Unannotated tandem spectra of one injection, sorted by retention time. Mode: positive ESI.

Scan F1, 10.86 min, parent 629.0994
117.0909:74 313.2081:36 313.2744:45 314.2779:36 319.2267:89 351.2233:38 371.2452:39 375.2557:133 376.2590:39 380.2486:50 409.2660:47 429.2867:61 438.2977:41 447.3019:41 496.3306:51 505.3377:40 506.3503:35 563.3837:46 629.1007:999

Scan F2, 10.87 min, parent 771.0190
184.0762:60 283.2643:310 284.2686:128 313.2755:127 337.2726:122 769.5054:186 771.0144:999

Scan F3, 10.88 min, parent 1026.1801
133.0862:40 177.1125:31 283.2142:16 283.2651:488 284.2695:124 481.2555:16 525.2921:23 569.3109:25 763.5203:31 807.5596:20 851.5771:17 1015.6807:15 1023.1901:31 1023.6690:62 1024.1763:69 1024.6613:35 1026.1711:999

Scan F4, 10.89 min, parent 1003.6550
133.0867:81 177.1129:56 283.2637:619 284.2665:142 305.1642:20 349.1857:21 393.2071:23 481.2659:28 525.2952:26 569.3220:28 675.4577:19 719.4930:22 1001.1821:75 1001.6500:74 1002.1429:71 1003.6547:999

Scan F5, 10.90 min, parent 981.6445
89.0605:38 131.0704:20 133.0865:78 177.1127:25 283.2652:659 284.2692:193 285.2703:36 349.1814:25 481.2647:39 525.2856:25 763.5121:30 979.1625:42 979.6474:58 980.1346:59 981.6404:999

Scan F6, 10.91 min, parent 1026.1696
89.0590:22 133.0863:51 177.1120:22 283.2646:598 284.2675:134 327.2887:19 349.1882:22 525.2877:18 1023.1897:47 1023.6856:63 1024.1538:51 1026.1700:999

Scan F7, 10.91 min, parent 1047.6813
89.0604:44 133.0860:66 177.1124:37 283.2650:758 284.2686:188 285.2705:27 437.2360:24 481.2610:23 525.2847:27 1045.2024:58 1045.7028:76 1047.6823:999

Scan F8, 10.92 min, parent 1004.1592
89.0595:29 133.0865:36 177.1136:19 283.2649:603 284.2680:116 569.3149:20 675.4688:21 1001.1767:37 1001.6640:51 1002.1479:34 1004.1563:999

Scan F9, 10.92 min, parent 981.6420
133.0868:37 283.2645:644 284.2680:126 285.2728:20 393.2114:22 481.2687:27 525.2911:22 569.3186:24 979.1640:41 979.6472:54 980.1415:42 981.6413:999

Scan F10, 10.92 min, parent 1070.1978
133.0858:40 177.1122:25 283.2650:664 284.2681:137 285.2712:26 525.2862:24 1067.2180:48 1067.7146:56 1068.2269:61 1070.1978:999

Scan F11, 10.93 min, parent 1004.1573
89.0600:27 133.0863:45 283.2653:577 284.2682:120 285.2741:21 481.2635:20 675.4694:17 1001.1816:36 1001.6809:51 1002.1555:27 1004.1556:999

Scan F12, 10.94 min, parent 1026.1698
133.0865:35 177.1125:19 283.2646:530 284.2676:107 393.2118:24 525.2899:17 763.5233:17 1023.1939:38 1023.6871:46 1024.1891:25 1026.1704:999

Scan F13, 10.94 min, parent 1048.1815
89.0597:22 133.0867:43 177.1117:23 283.2650:590 284.2679:89 981.6454:21 982.1500:21 1045.2058:43 1045.6993:36 1046.2098:27 1048.1837:999

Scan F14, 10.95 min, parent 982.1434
89.0599:15 133.0862:33 177.1138:17 283.2647:427 284.2690:106 437.2376:14 481.2636:15 979.1656:18 979.6678:36 980.1572:25 980.6339:18 982.1441:999

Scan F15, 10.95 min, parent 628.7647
117.0919:20 175.1331:20 313.2004:14 313.2752:10 331.2162:12 342.2175:21 371.2368:9 380.7513:16 389.2537:44 409.2663:19 409.7804:15 438.2915:21 438.7943:14 447.2944:53 448.2962:17 467.3134:30 496.3344:15 496.8333:10 505.3384:32 506.3321:11 525.8572:11 554.8833:11 563.3740:27 619.4174:10 621.4256:57 623.4150:12 626.5047:10 628.7643:999

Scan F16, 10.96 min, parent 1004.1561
89.0595:21 133.0849:28 177.1128:13 283.2650:376 284.2685:69 285.2722:13 437.2400:12 1001.1803:20 1001.6774:24 1002.1729:23 1004.1570:999

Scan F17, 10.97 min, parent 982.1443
89.0598:11 133.0852:22 177.1121:12 283.2646:332 284.2680:71 437.2385:15 719.4914:11 979.1608:17 979.6688:19 980.1473:16 980.6411:11 982.1445:999

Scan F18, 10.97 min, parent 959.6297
133.0855:26 177.1120:11 283.2657:304 284.2677:72 393.2072:13 525.2937:18 631.4372:17 957.1749:9 957.6372:17 959.6272:999

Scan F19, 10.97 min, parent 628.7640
313.2800:56 389.2531:81 438.2827:61 447.2987:92 554.3693:73 628.7644:999

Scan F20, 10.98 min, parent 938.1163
89.0590:9 133.0868:27 177.1128:18 283.2648:277 284.2686:88 285.2711:10 305.1579:12 349.1883:14 393.2116:9 437.2418:12 927.1370:10 935.1291:14 935.5961:16 935.6389:19 936.1391:17 938.1171:999

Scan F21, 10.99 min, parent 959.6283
133.0866:27 177.1130:14 283.2646:381 284.2689:80 285.2700:12 349.1837:14 437.2411:16 957.1499:23 957.6519:22 959.6281:999

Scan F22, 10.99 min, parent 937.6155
89.0603:16 133.0866:30 177.1135:15 283.2014:12 283.2644:366 284.2679:76 349.1810:12 935.1320:27 935.6237:27 936.0969:18 937.6145:999

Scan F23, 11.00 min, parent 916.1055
133.0855:21 283.2650:468 284.2690:91 437.2420:14 913.1224:20 913.5880:25 914.1160:24 916.1042:999

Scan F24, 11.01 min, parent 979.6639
133.0867:71 283.2648:999 284.2683:209 979.6666:85

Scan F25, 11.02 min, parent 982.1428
133.0868:31 283.2644:533 284.2683:119 979.1665:25 979.6631:38 980.1677:22 982.1431:999

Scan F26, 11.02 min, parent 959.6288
133.0862:28 283.2651:534 284.2674:108 957.1496:37 957.6506:34 959.6283:999

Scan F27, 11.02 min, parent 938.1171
133.0860:25 283.2649:471 284.2685:106 935.1370:23 935.6332:36 936.1385:22 938.1166:999

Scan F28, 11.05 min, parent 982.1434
133.0863:24 283.2647:438 284.2681:83 915.6041:29 916.1047:24 916.5982:15 979.1598:21 979.6661:29 980.1624:17 982.1429:999

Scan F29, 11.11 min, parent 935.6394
133.0867:61 239.2387:31 283.2651:999 284.2680:209 935.6369:49

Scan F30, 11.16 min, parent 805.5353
133.0864:12 239.2376:20 283.2649:334 284.2682:71 285.2715:11 805.5350:999

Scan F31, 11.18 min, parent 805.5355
239.2395:16 283.2651:335 284.2686:69 805.5355:999

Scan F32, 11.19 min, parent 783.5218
239.2392:13 283.2646:300 284.2683:65 783.5214:999

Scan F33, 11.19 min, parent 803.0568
133.0862:43 239.2392:54 283.2649:999 284.2680:226

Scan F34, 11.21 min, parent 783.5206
239.2390:16 283.2652:287 284.2684:62 783.5207:999

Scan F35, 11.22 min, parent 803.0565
133.0868:37 239.2388:66 283.2647:999 284.2676:224

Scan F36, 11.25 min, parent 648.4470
117.0929:22 175.1298:15 233.1780:13 273.1914:15 313.1983:14 331.2133:15 337.2800:15 351.2249:22 380.2486:15 380.7512:11 381.2476:14 389.2519:19 409.2696:45 409.7694:23 437.2853:11 438.2835:30 438.7940:19 447.2975:43 467.3101:31 467.8117:13 496.8351:13 505.3288:26 554.3770:20 563.3788:28 621.4182:40 622.4197:14 645.4137:14 646.4659:62 648.4472:999

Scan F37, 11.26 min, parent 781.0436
239.2398:55 283.2649:999 284.2684:207

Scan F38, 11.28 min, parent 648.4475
380.2461:38 389.2532:38 409.2675:42 438.2908:32 447.2935:50 448.2926:28 467.3140:40 505.3310:32 525.3788:24 563.3757:57 621.4361:27 646.4675:44 648.4478:999

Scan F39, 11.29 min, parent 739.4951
239.2401:20 261.1315:8 283.2656:234 284.2672:49 599.5051:18 600.5107:9 739.4952:999

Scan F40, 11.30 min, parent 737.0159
283.2659:999 284.2685:294 455.3308:83 599.4965:147

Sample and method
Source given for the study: food metagenome
Instrument: maXis
Preparation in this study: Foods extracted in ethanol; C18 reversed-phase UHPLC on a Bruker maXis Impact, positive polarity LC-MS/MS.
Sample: material: food; dose: 10x dilution; method: C18 RP-UHPLC, positive mode, maXis Impact; extract: ethanol
Data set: FOOD Project - Plate 1
Keywords: Global FoodOmics, plate_1, simple and complex
Accession: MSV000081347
